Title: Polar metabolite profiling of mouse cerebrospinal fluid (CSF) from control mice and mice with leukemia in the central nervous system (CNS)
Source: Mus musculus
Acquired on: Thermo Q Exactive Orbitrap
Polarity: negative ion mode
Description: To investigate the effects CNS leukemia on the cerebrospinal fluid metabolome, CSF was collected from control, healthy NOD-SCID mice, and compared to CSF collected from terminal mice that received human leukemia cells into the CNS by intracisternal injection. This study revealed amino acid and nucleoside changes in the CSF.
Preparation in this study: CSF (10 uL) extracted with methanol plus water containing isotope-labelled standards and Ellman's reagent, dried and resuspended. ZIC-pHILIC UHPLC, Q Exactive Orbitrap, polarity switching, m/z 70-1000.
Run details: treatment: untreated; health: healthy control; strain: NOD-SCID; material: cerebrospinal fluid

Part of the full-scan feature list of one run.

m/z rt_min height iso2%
100.040 2.90 2.6e6 -
310.003 2.90 1.5e6 9
151.005 2.90 1.2e6 -
468.954 2.90 1.2e6 -
179.992 2.90 9.9e5 -
123.010 2.90 7.8e5 -
209.003 2.90 6.8e5 -
139.007 2.90 6.6e5 -
170.009 2.90 5.9e5 -
284.024 2.90 4.1e5 -
223.980 2.90 4.1e5 -
327.036 2.90 4.0e5 -
186.041 2.90 3.9e5 -
219.078 2.90 3.8e5 -
335.041 2.93 4.9e5 -
178.984 2.96 1.1e6 -
101.061 2.96 9.9e5 -
149.001 2.96 6.4e5 -
224.986 2.96 4.4e5 -
239.020 2.96 4.3e5 -
447.024 2.96 3.9e5 -
141.019 2.98 1.9e6 -
241.036 2.98 1.7e6 -
188.986 2.98 1.3e6 -
178.985 2.98 9.8e5 -
143.035 2.98 8.8e5 -
159.103 2.98 4.8e5 -
743.959 2.98 4.3e5 -
72.009 2.98 3.9e5 -
120.067 3.01 4.6e6 -
123.056 3.01 4.5e6 -
99.009 3.01 3.3e6 -
113.024 3.01 2.6e6 -
89.024 3.01 1.8e6 -
209.009 3.01 1.3e6 -
194.046 3.01 8.9e5 -
179.989 3.01 8.5e5 -
136.040 3.01 7.5e5 -
241.083 3.01 7.3e5 -
87.009 3.01 6.9e5 -
133.087 3.01 4.5e5 -
195.030 3.01 4.4e5 -
261.062 3.01 4.1e5 -
407.002 3.04 3.6e6 -
179.046 3.04 1.8e6 -
348.978 3.04 1.2e6 -
229.035 3.04 7.7e5 -
370.973 3.04 7.4e5 -
346.981 3.04 6.7e5 -
287.041 3.04 6.5e5 -
483.036 3.04 5.6e5 -
116.035 3.04 5.6e5 -
213.041 3.04 5.5e5 -
453.025 3.04 4.4e5 -
179.003 3.04 4.1e5 -
222.971 3.04 4.1e5 -
125.036 3.06 1.0e6 -
165.019 3.06 6.7e5 -
211.025 3.06 6.3e5 -
179.056 3.06 6.0e5 -
232.988 3.06 5.2e5 -
424.959 3.06 4.5e5 -
286.178 3.08 4.5e5 -
397.948 3.09 2.6e6 -
166.051 3.09 1.0e6 -
158.082 3.09 7.3e5 -
192.013 3.09 4.2e5 -
225.052 3.09 4.1e5 -
366.970 3.12 1.3e6 -
742.956 3.12 1.1e6 -
139.051 3.12 1.0e6 -
179.000 3.12 8.4e5 -
563.020 3.12 7.0e5 -
449.012 3.12 6.1e5 -
226.036 3.12 4.3e5 -
270.062 3.14 5.5e5 -
123.902 3.14 1.6e6 -
442.933 3.14 9.3e5 -
124.003 3.14 6.1e5 -
399.058 3.14 4.5e5 -
105.936 3.14 4.4e5 -
98.967 3.14 3.8e5 -
315.036 3.16 9.0e5 -
209.057 3.17 2.8e6 -
339.029 3.17 1.6e6 -
415.007 3.17 1.3e6 -
223.799 3.17 1.1e6 -
221.801 3.17 8.4e5 -
154.999 3.17 7.3e5 -
491.885 3.17 6.2e5 -
371.017 3.17 5.4e5 6
133.994 3.17 5.3e5 -
132.868 3.17 4.4e5 -
187.098 3.17 4.4e5 -
481.063 3.19 4.1e5 -
533.992 3.20 2.8e6 13
253.047 3.20 1.9e6 -
362.993 3.20 1.2e6 -
165.997 3.20 9.0e5 -
214.833 3.20 8.9e5 -
122.033 3.20 8.7e5 -
110.025 3.20 8.7e5 -
212.835 3.20 7.0e5 -
149.000 3.20 6.8e5 -
307.067 3.20 5.7e5 -
255.051 3.20 5.4e5 -
151.993 3.20 4.8e5 -
148.023 3.20 4.7e5 -
253.036 3.20 4.4e5 -
386.816 3.20 4.2e5 -
313.057 3.20 4.0e5 -
189.041 3.20 3.9e5 -
164.900 3.22 4.4e6 -
195.041 3.22 1.0e6 -
166.897 3.22 6.8e5 -
125.900 3.22 5.2e5 -
108.004 3.22 4.2e5 -
198.041 3.25 1.8e6 -
490.882 3.28 3.0e6 -
199.983 3.28 1.7e6 -
154.015 3.28 1.6e6 -
149.994 3.28 5.7e5 -
251.067 3.28 5.4e5 -
131.035 3.28 4.4e5 -
157.014 3.28 3.9e5 -
522.854 3.28 3.8e5 -
286.919 3.28 3.8e5 -
186.114 3.30 6.6e5 -
225.796 3.30 5.7e5 -
196.062 3.30 5.6e5 -
295.886 3.30 5.0e5 -
392.987 3.33 3.6e6 -
113.036 3.33 2.8e6 -
223.025 3.33 2.5e6 -
259.046 3.33 1.6e6 -
199.025 3.33 1.2e6 -
413.030 3.33 8.3e5 -
182.046 3.33 8.0e5 -
492.877 3.33 7.7e5 -
154.051 3.33 6.6e5 -
121.983 3.33 6.5e5 -
76.970 3.33 5.2e5 -
170.046 3.33 4.4e5 -
117.056 3.36 2.4e6 -
171.030 3.36 1.5e6 -
178.985 3.36 8.8e5 -
148.062 3.36 5.5e5 -
214.120 3.36 5.2e5 -
369.047 3.38 4.8e5 -
383.966 3.38 2.0e6 -
290.979 3.38 1.3e6 -
378.989 3.38 7.4e5 -
245.067 3.38 6.6e5 -
202.036 3.38 4.0e5 -
161.009 3.41 4.3e6 -
225.041 3.41 1.1e6 -
130.051 3.41 6.9e5 -
886.858 3.41 6.9e5 -
167.035 3.41 5.5e5 -
428.041 3.41 3.8e5 -
461.908 3.44 1.9e6 -
71.014 3.44 1.5e6 -
213.004 3.44 1.3e6 -
215.056 3.44 7.7e5 -
91.040 3.44 5.6e5 -
125.900 3.44 5.1e5 -
168.030 3.46 6.8e5 -
163.025 3.46 3.8e5 -
382.974 3.49 3.8e6 -
257.030 3.49 2.0e6 -
151.963 3.49 1.2e6 -
228.052 3.49 1.1e6 -
584.909 3.49 8.9e5 -
396.999 3.49 7.5e5 -
177.997 3.49 6.9e5 -
553.940 3.49 5.8e5 -
448.919 3.49 5.4e5 -
139.004 3.49 5.4e5 -
107.061 3.49 5.2e5 -
123.010 3.49 4.2e5 -
370.930 3.49 3.8e5 -
319.970 3.52 2.8e6 -
152.971 3.52 1.9e6 -
125.024 3.52 8.6e5 -
426.899 3.52 7.0e5 -
289.029 3.52 6.1e5 -
393.990 3.52 5.7e5 -
276.044 3.52 4.5e5 -
458.943 3.52 4.2e5 -
413.960 3.52 3.9e5 -
412.967 3.52 3.7e5 -
216.933 3.54 7.6e5 -
167.994 3.54 6.2e5 -
129.031 3.54 5.2e5 -
126.020 3.54 5.1e5 -
126.987 3.54 4.3e5 -
153.067 3.57 4.4e6 -
339.961 3.57 2.1e6 -
552.936 3.57 2.0e6 -
151.981 3.57 1.3e6 -
